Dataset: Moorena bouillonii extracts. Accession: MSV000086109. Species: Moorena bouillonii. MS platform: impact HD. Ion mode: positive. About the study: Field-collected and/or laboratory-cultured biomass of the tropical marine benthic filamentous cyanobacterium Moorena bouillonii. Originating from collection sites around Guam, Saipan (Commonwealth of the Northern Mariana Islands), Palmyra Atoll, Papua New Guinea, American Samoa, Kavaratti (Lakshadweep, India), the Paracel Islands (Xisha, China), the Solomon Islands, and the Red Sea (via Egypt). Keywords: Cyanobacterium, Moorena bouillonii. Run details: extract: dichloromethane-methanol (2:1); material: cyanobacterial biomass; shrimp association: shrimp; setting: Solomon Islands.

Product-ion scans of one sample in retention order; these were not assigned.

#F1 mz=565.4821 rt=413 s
ms2 <- data.frame(mass = c(95.0555, 97.0714, 109.0732, 121.0748, 123.0909, 135.0924, 149.1094, 219.1941, 237.2065, 311.2477, 312.2509, 547.4704, 548.4730, 565.4808),
  I = c(64, 46, 50, 76, 45, 106, 61, 69, 112, 999, 221, 209, 88, 61))

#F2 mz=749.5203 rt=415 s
ms2 <- data.frame(mass = c(237.2054, 311.2475, 312.2513, 473.3066, 495.2900, 496.2937, 497.2942, 746.6837, 749.5203),
  I = c(14, 35, 15, 13, 270, 76, 13, 9, 999))

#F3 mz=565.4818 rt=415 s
ms2 <- data.frame(mass = c(83.0538, 95.0556, 97.0717, 109.0731, 121.0747, 135.0923, 149.1096, 219.1938, 237.2060, 311.2475, 312.2505, 547.4700, 548.4738, 565.4816),
  I = c(41, 73, 54, 51, 81, 90, 60, 83, 133, 999, 209, 197, 85, 60))

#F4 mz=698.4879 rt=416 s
ms2 <- data.frame(mass = c(115.0853, 173.1329, 185.1146, 231.1792, 268.2500, 308.1638, 311.2827, 312.2885, 409.2872, 410.2897, 695.4824, 696.4787, 696.6509, 698.4872),
  I = c(23, 36, 12, 12, 8, 40, 65, 13, 33, 16, 131, 129, 30, 999))

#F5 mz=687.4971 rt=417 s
ms2 <- data.frame(mass = c(115.0845, 117.0641, 173.1330, 185.1147, 219.1582, 231.1793, 250.2012, 311.2104, 371.2345, 429.2766, 487.3227, 683.9666, 684.4661, 684.6683),
  I = c(400, 171, 999, 132, 124, 223, 242, 106, 117, 155, 100, 135, 120, 102))

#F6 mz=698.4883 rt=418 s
ms2 <- data.frame(mass = c(115.0847, 173.1328, 185.1149, 231.1792, 308.1657, 311.2836, 312.2866, 409.2878, 410.2912, 613.5898, 695.4832, 696.4786, 696.6504, 698.4878),
  I = c(15, 34, 12, 10, 31, 66, 9, 22, 11, 8, 78, 105, 33, 999))

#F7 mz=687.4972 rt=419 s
ms2 <- data.frame(mass = c(115.0847, 117.0633, 173.1328, 174.1365, 185.1142, 231.1797, 250.2031, 369.2527, 371.2345, 429.2779, 683.9666, 684.4668, 684.6619, 684.9716),
  I = c(501, 202, 999, 100, 99, 262, 137, 101, 121, 152, 217, 177, 132, 100))

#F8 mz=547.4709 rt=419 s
ms2 <- data.frame(mass = c(81.0380, 95.0555, 97.0718, 107.0582, 109.0738, 121.0759, 123.0899, 135.0925, 149.1094, 219.1950, 237.2050, 545.4101, 545.4594, 547.4710),
  I = c(192, 401, 121, 221, 225, 286, 152, 301, 160, 138, 280, 139, 145, 999))

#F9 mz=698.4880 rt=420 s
ms2 <- data.frame(mass = c(115.0847, 173.1324, 185.1145, 231.1803, 308.1645, 310.1629, 311.2834, 409.2872, 410.2896, 413.2395, 695.4839, 696.4785, 696.6533, 698.4879),
  I = c(18, 31, 8, 10, 30, 9, 28, 22, 13, 7, 94, 97, 11, 999))

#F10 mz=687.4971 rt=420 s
ms2 <- data.frame(mass = c(115.0845, 117.0637, 173.1329, 231.1792, 233.1605, 355.0619, 369.2543, 429.2763, 487.3228, 683.9661, 684.4683, 684.6666, 684.9700, 685.4526),
  I = c(487, 195, 999, 178, 93, 162, 94, 107, 92, 575, 432, 108, 170, 137))

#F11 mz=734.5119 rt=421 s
ms2 <- data.frame(mass = c(139.0126, 219.1567, 250.2026, 251.2061, 308.1655, 333.2675, 334.2701, 392.2693, 417.2910, 449.3188, 450.3190, 732.5630, 732.6595, 734.5120),
  I = c(82, 25, 44, 19, 39, 128, 18, 14, 45, 120, 25, 14, 26, 999))

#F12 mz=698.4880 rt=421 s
ms2 <- data.frame(mass = c(115.0842, 173.1334, 185.1150, 231.1779, 308.1635, 309.1677, 310.1634, 311.2849, 413.2386, 662.4525, 695.4803, 696.4833, 696.6541, 698.4875),
  I = c(19, 30, 7, 7, 30, 10, 10, 36, 15, 16, 22, 19, 16, 999))

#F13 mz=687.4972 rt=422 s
ms2 <- data.frame(mass = c(115.0851, 117.0645, 173.1326, 174.1377, 223.0478, 231.1795, 299.0509, 355.0613, 371.0958, 683.9658, 684.4658, 684.6670, 684.9665, 685.4409),
  I = c(377, 181, 999, 166, 318, 352, 325, 610, 169, 806, 564, 200, 197, 286))

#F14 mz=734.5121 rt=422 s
ms2 <- data.frame(mass = c(139.0119, 250.2017, 308.1653, 310.1608, 333.2673, 334.2721, 392.2668, 417.2920, 418.2986, 449.3209, 450.3228, 495.2907, 732.6626, 734.5120),
  I = c(86, 37, 21, 18, 106, 21, 30, 53, 17, 119, 29, 25, 22, 999))

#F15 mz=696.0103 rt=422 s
ms2 <- data.frame(mass = c(115.0845, 173.1332, 231.1805, 250.2011, 268.2493, 308.1644, 310.1601, 311.2853, 312.2895, 413.2385, 662.4528, 693.1390, 694.1387, 694.4822),
  I = c(231, 736, 188, 265, 178, 999, 236, 886, 195, 391, 480, 403, 212, 349))

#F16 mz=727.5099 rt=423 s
ms2 <- data.frame(mass = c(115.0845, 173.1327, 250.2021, 311.2479, 312.2497, 547.4683, 641.6200, 642.6282, 685.4398, 724.5119, 724.6003, 725.5075, 725.6046, 727.5090),
  I = c(15, 38, 12, 62, 11, 18, 39, 14, 27, 21, 42, 21, 32, 999))

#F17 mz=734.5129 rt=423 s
ms2 <- data.frame(mass = c(139.0135, 290.2339, 311.2463, 333.2687, 392.2713, 393.2748, 406.2905, 449.3187, 483.2892, 495.2887, 731.5667, 732.5651, 732.6682, 734.5114),
  I = c(102, 145, 89, 114, 284, 107, 60, 137, 78, 114, 57, 63, 110, 999))

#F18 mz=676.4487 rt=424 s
ms2 <- data.frame(mass = c(107.0577, 109.0734, 121.0750, 128.0806, 142.0983, 163.0897, 163.1260, 191.1608, 201.1456, 219.1578, 220.1591, 250.2022, 251.2062, 268.2502),
  I = c(229, 350, 417, 237, 207, 195, 236, 289, 156, 881, 227, 999, 266, 382))

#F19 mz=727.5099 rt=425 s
ms2 <- data.frame(mass = c(115.0853, 173.1339, 214.1378, 231.1787, 250.2002, 311.2489, 641.6278, 642.6357, 685.4368, 686.4431, 724.4999, 724.6018, 725.6057, 727.5093),
  I = c(20, 37, 14, 14, 11, 21, 21, 11, 17, 12, 13, 43, 26, 999))

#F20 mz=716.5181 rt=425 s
ms2 <- data.frame(mass = c(115.0844, 173.1328, 237.0646, 299.0506, 355.0607, 356.0626, 359.0200, 371.0943, 429.0858, 627.6085, 712.9880, 713.4885, 713.7045, 714.7122),
  I = c(466, 999, 773, 284, 851, 359, 413, 460, 318, 323, 399, 408, 463, 414))

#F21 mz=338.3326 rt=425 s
ms2 <- data.frame(mass = c(83.0549, 88.0455, 97.0711, 109.0740, 111.0532, 135.0909, 167.1260, 177.1470, 191.1573, 198.1689, 256.2505, 257.2529, 296.3183, 338.3338),
  I = c(73, 82, 127, 114, 85, 79, 67, 77, 63, 107, 999, 440, 119, 352))

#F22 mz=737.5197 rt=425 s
ms2 <- data.frame(mass = c(290.2356, 311.2478, 392.2711, 393.2702, 406.2861, 483.2884, 484.2863, 495.2892, 496.2949, 734.5054, 734.5911, 735.5127, 735.5903, 737.5199),
  I = c(66, 26, 288, 75, 27, 44, 30, 129, 42, 43, 94, 40, 73, 999))

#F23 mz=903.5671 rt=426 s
ms2 <- data.frame(mass = c(503.2426, 537.2456, 538.2546, 565.2427, 566.2495, 593.2740, 607.2535, 625.2664, 626.2689, 737.5203, 738.5251, 885.5529, 886.5620, 903.5678),
  I = c(150, 198, 321, 317, 157, 174, 166, 999, 505, 479, 186, 251, 209, 949))

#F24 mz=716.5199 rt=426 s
ms2 <- data.frame(mass = c(115.0844, 173.1324, 231.1799, 237.0631, 355.0608, 356.0627, 359.0211, 371.0921, 429.0829, 627.6072, 712.9868, 713.4901, 713.7020, 714.7101),
  I = c(380, 999, 260, 347, 622, 204, 283, 284, 293, 210, 419, 400, 389, 275))

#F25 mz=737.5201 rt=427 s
ms2 <- data.frame(mass = c(220.1545, 290.2336, 291.2385, 362.2581, 392.2701, 393.2728, 406.2843, 483.2863, 495.2904, 509.3088, 734.5898, 735.5047, 735.5891, 737.5203),
  I = c(36, 186, 42, 37, 495, 149, 56, 49, 131, 36, 173, 41, 116, 999))

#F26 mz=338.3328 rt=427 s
ms2 <- data.frame(mass = c(81.0377, 83.0548, 95.0557, 97.0348, 109.0739, 114.0634, 135.0915, 149.1093, 223.0774, 256.2500, 257.2520, 296.3221, 297.3257, 338.3326),
  I = c(54, 65, 101, 84, 91, 66, 92, 79, 56, 999, 145, 71, 53, 241))

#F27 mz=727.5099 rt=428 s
ms2 <- data.frame(mass = c(115.0852, 117.0650, 173.1332, 185.1144, 214.1377, 231.1785, 268.2487, 311.2460, 429.2775, 641.6255, 685.4334, 724.6021, 725.6060, 727.5091),
  I = c(22, 8, 35, 8, 12, 12, 11, 8, 6, 14, 12, 24, 16, 999))

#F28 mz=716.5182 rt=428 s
ms2 <- data.frame(mass = c(115.0845, 173.1326, 231.1788, 233.1600, 237.0647, 299.0514, 355.0630, 429.0841, 627.6069, 712.9864, 713.4935, 713.7010, 713.9897, 714.7079),
  I = c(526, 999, 253, 125, 155, 114, 178, 131, 199, 602, 427, 226, 125, 182))

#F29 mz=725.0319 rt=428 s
ms2 <- data.frame(mass = c(115.0852, 173.1337, 185.1137, 214.1387, 231.1783, 243.1596, 268.2501, 311.2455, 429.2769, 641.6239, 685.4357, 722.5314, 722.5997, 723.5064),
  I = c(220, 694, 126, 105, 158, 82, 117, 84, 86, 113, 129, 79, 999, 185))

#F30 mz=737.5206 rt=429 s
ms2 <- data.frame(mass = c(220.1501, 290.2333, 311.2453, 325.2642, 392.2702, 393.2734, 406.2870, 467.3306, 483.2906, 495.2877, 734.5920, 735.5006, 735.5969, 737.5193),
  I = c(52, 289, 53, 55, 848, 221, 50, 75, 49, 80, 312, 83, 183, 999))

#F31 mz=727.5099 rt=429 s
ms2 <- data.frame(mass = c(115.0845, 173.1330, 174.1378, 185.1151, 214.1390, 231.1789, 268.2516, 311.2466, 641.6266, 642.6292, 685.4402, 724.5993, 725.6122, 727.5097),
  I = c(16, 43, 6, 6, 10, 11, 7, 7, 9, 6, 9, 23, 10, 999))

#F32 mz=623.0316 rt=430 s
ms2 <- data.frame(mass = c(289.9317, 331.9428, 351.9514, 393.9633, 413.9712, 415.9675, 455.9835, 457.9792, 475.9901, 477.9851, 540.0038, 541.0064, 558.0145, 623.0314),
  I = c(61, 130, 64, 199, 109, 113, 169, 59, 191, 318, 883, 100, 262, 999))

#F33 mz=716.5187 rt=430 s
ms2 <- data.frame(mass = c(115.0847, 117.0642, 173.1329, 185.1134, 231.1786, 289.2249, 487.3211, 497.2733, 627.6069, 712.9875, 713.4875, 713.7026, 713.9918, 714.7214),
  I = c(532, 250, 999, 185, 250, 119, 129, 153, 188, 686, 497, 186, 209, 123))

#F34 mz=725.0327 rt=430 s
ms2 <- data.frame(mass = c(115.0839, 173.1331, 185.1146, 214.1386, 231.1798, 268.2496, 289.2271, 311.2463, 429.2753, 641.6199, 685.4360, 688.5543, 722.6006, 723.5292),
  I = c(453, 690, 234, 261, 191, 106, 118, 143, 97, 94, 194, 121, 999, 148))

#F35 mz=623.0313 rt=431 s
ms2 <- data.frame(mass = c(289.9334, 331.9443, 351.9525, 393.9646, 413.9698, 415.9666, 455.9831, 457.9787, 475.9893, 477.9851, 540.0039, 541.0063, 558.0147, 623.0311),
  I = c(59, 112, 86, 195, 140, 125, 198, 54, 222, 370, 950, 110, 315, 999))

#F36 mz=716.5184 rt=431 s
ms2 <- data.frame(mass = c(115.0842, 117.0639, 173.1333, 185.1142, 231.1807, 325.2667, 429.2779, 497.2780, 535.4691, 712.9878, 713.4878, 713.7040, 713.9873, 714.7084),
  I = c(387, 194, 999, 163, 208, 127, 151, 165, 118, 915, 732, 128, 251, 131))

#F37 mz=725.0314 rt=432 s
ms2 <- data.frame(mass = c(115.0840, 173.1328, 174.1351, 214.1385, 231.1780, 250.2012, 311.2497, 429.2753, 641.6229, 685.4378, 688.5476, 689.5517, 722.5998, 723.5205),
  I = c(273, 585, 95, 162, 219, 78, 76, 76, 105, 188, 194, 96, 999, 126))

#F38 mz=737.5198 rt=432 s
ms2 <- data.frame(mass = c(290.2336, 311.2480, 325.2669, 392.2702, 393.2741, 467.3310, 469.2724, 509.3028, 561.4846, 734.5912, 734.9971, 735.4967, 735.5951, 737.5206),
  I = c(243, 82, 79, 665, 160, 162, 66, 88, 66, 625, 58, 77, 301, 999))

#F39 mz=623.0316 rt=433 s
ms2 <- data.frame(mass = c(289.9292, 331.9445, 351.9521, 393.9638, 413.9699, 415.9669, 455.9827, 475.9901, 477.9849, 540.0037, 541.0071, 558.0151, 620.5212, 623.0312),
  I = c(59, 86, 66, 155, 113, 94, 146, 172, 317, 854, 96, 259, 54, 999))

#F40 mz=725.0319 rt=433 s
ms2 <- data.frame(mass = c(115.0839, 173.1329, 185.1147, 214.1392, 231.1810, 268.2528, 311.2482, 641.6210, 685.4422, 686.4427, 688.5563, 689.5557, 722.6024, 723.5117),
  I = c(245, 588, 101, 141, 140, 120, 149, 119, 245, 94, 106, 90, 999, 135))

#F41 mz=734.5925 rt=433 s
ms2 <- data.frame(mass = c(285.2314, 290.2332, 291.2390, 392.2698, 393.2766, 467.3309, 468.3338, 509.3051, 510.3096, 731.5033, 732.5115, 732.5739, 732.6639, 734.5911),
  I = c(37, 212, 47, 312, 88, 398, 95, 90, 37, 36, 35, 70, 52, 999))

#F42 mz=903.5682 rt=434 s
ms2 <- data.frame(mass = c(503.2458, 537.2477, 538.2539, 565.2424, 566.2440, 581.2719, 593.2770, 607.2551, 625.2659, 626.2691, 763.5314, 885.5556, 886.5598, 903.5670),
  I = c(118, 239, 340, 314, 115, 193, 170, 187, 999, 396, 147, 224, 173, 984))

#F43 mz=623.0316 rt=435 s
ms2 <- data.frame(mass = c(289.9308, 331.9449, 351.9525, 393.9635, 413.9713, 415.9676, 455.9829, 475.9903, 477.9860, 540.0046, 541.0081, 558.0146, 620.5239, 623.0320),
  I = c(50, 79, 52, 142, 90, 92, 121, 180, 271, 746, 82, 259, 46, 999))

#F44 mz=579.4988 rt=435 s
ms2 <- data.frame(mass = c(95.0564, 97.0712, 109.0725, 121.0737, 135.0908, 219.1963, 311.2478, 312.2494, 325.2647, 326.2681, 327.2771, 561.4853, 562.4908, 579.4943),
  I = c(100, 126, 106, 141, 82, 81, 825, 127, 999, 248, 249, 405, 196, 108))

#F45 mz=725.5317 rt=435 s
ms2 <- data.frame(mass = c(115.0870, 173.1336, 185.1143, 268.2484, 311.2472, 313.2619, 497.3090, 641.6213, 642.6277, 685.4369, 688.5485, 722.6008, 723.5288, 723.6035),
  I = c(160, 262, 102, 95, 164, 210, 127, 150, 92, 139, 171, 999, 116, 733))

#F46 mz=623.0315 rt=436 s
ms2 <- data.frame(mass = c(289.9313, 331.9435, 351.9523, 393.9645, 413.9709, 415.9667, 455.9828, 457.9766, 475.9901, 477.9850, 540.0040, 541.0080, 558.0161, 623.0317),
  I = c(52, 126, 76, 215, 128, 111, 196, 64, 170, 346, 883, 110, 290, 999))

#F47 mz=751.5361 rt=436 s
ms2 <- data.frame(mass = c(173.1332, 237.2049, 268.2538, 311.2469, 473.3062, 495.2905, 496.2942, 497.3044, 498.3097, 748.6021, 748.6934, 749.4246, 749.5189, 751.5349),
  I = c(18, 10, 7, 19, 8, 153, 43, 80, 22, 8, 13, 7, 48, 999))

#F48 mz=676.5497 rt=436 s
ms2 <- data.frame(mass = c(290.2330, 308.1654, 394.3278, 409.2863, 410.2888, 411.2919, 413.2375, 673.4734, 674.4854, 676.5497),
  I = c(141, 66, 27, 774, 216, 32, 37, 49, 62, 999))

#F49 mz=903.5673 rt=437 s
ms2 <- data.frame(mass = c(521.2515, 537.2491, 538.2558, 539.2570, 565.2439, 581.2769, 607.2523, 624.2529, 625.2657, 626.2680, 627.2654, 885.5574, 886.5637, 903.5674),
  I = c(98, 206, 278, 131, 367, 180, 180, 104, 999, 362, 94, 248, 137, 813))

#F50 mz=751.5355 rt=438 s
ms2 <- data.frame(mass = c(115.0851, 173.1333, 237.2051, 239.2229, 311.2475, 313.2638, 473.3132, 495.2912, 496.2952, 497.3050, 498.3076, 748.6995, 749.5212, 751.5359),
  I = c(15, 20, 13, 8, 23, 16, 12, 168, 33, 99, 35, 9, 26, 999))

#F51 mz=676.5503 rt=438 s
ms2 <- data.frame(mass = c(290.2343, 291.2379, 308.1646, 409.2872, 410.2900, 411.2959, 413.2384, 673.4698, 674.4847, 676.5498),
  I = c(185, 36, 59, 771, 197, 24, 54, 38, 64, 999))

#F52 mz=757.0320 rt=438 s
ms2 <- data.frame(mass = c(115.0846, 173.1338, 214.1364, 231.1802, 268.2478, 311.2475, 312.2513, 325.2646, 483.2161, 561.4873, 753.5406, 754.5446, 754.7434, 757.0328),
  I = c(25, 64, 19, 13, 20, 61, 17, 64, 56, 42, 199, 71, 44, 999))

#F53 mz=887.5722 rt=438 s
ms2 <- data.frame(mass = c(531.2391, 549.2490, 559.2308, 591.2589, 592.2632, 593.2674, 608.2631, 609.2698, 610.2737, 611.2758, 751.5303, 869.5570, 870.5665, 887.5729),
  I = c(139, 97, 95, 999, 459, 111, 152, 493, 196, 59, 67, 115, 75, 214))

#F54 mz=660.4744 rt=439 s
ms2 <- data.frame(mass = c(142.0988, 184.1507, 198.1681, 212.1839, 237.2073, 268.2508, 269.2529, 290.2349, 308.1641, 309.1677, 310.1624, 375.2812, 406.2882, 660.4752),
  I = c(68, 87, 109, 139, 68, 999, 146, 97, 558, 75, 167, 164, 152, 749))

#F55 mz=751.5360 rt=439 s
ms2 <- data.frame(mass = c(115.0844, 173.1334, 237.2052, 311.2493, 312.2498, 313.2628, 473.3093, 475.3231, 495.2907, 496.2926, 497.3057, 498.3071, 749.5247, 751.5358),
  I = c(7, 9, 9, 18, 8, 12, 11, 7, 171, 43, 93, 23, 12, 999))

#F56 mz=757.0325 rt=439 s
ms2 <- data.frame(mass = c(115.0849, 173.1329, 214.1388, 231.1773, 268.2527, 311.2478, 325.2644, 483.2200, 561.4872, 753.5434, 754.5468, 754.7401, 754.9954, 757.0328),
  I = c(25, 30, 14, 17, 20, 21, 29, 31, 12, 213, 91, 28, 11, 999))

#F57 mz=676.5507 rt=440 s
ms2 <- data.frame(mass = c(268.2491, 290.2333, 291.2386, 308.1660, 377.2588, 394.3226, 409.2868, 410.2904, 411.2937, 413.2376, 644.5232, 673.4791, 674.4926, 676.5490),
  I = c(29, 284, 35, 97, 27, 63, 735, 178, 29, 139, 28, 32, 50, 999))

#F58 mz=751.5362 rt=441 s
ms2 <- data.frame(mass = c(84.9963, 173.1333, 237.2071, 311.2487, 312.2509, 313.2636, 314.2666, 473.3069, 495.2899, 496.2939, 497.3056, 498.3109, 749.5214, 751.5363),
  I = c(7, 13, 9, 21, 7, 15, 8, 8, 162, 46, 96, 28, 10, 999))

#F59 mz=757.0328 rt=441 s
ms2 <- data.frame(mass = c(101.0413, 115.0842, 173.1330, 185.1141, 231.1815, 243.1607, 268.2499, 483.2220, 497.3005, 753.5413, 754.5465, 754.7469, 755.4586, 757.0324),
  I = c(11, 27, 54, 22, 14, 7, 15, 7, 11, 204, 74, 25, 8, 999))

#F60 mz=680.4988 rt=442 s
ms2 <- data.frame(mass = c(124.9947, 290.2336, 291.2385, 308.1656, 377.2579, 394.3243, 409.2866, 410.2883, 413.2354, 414.2406, 415.2366, 677.5546, 678.4850, 680.4988),
  I = c(87, 719, 115, 133, 72, 77, 75, 116, 350, 73, 116, 188, 495, 999))
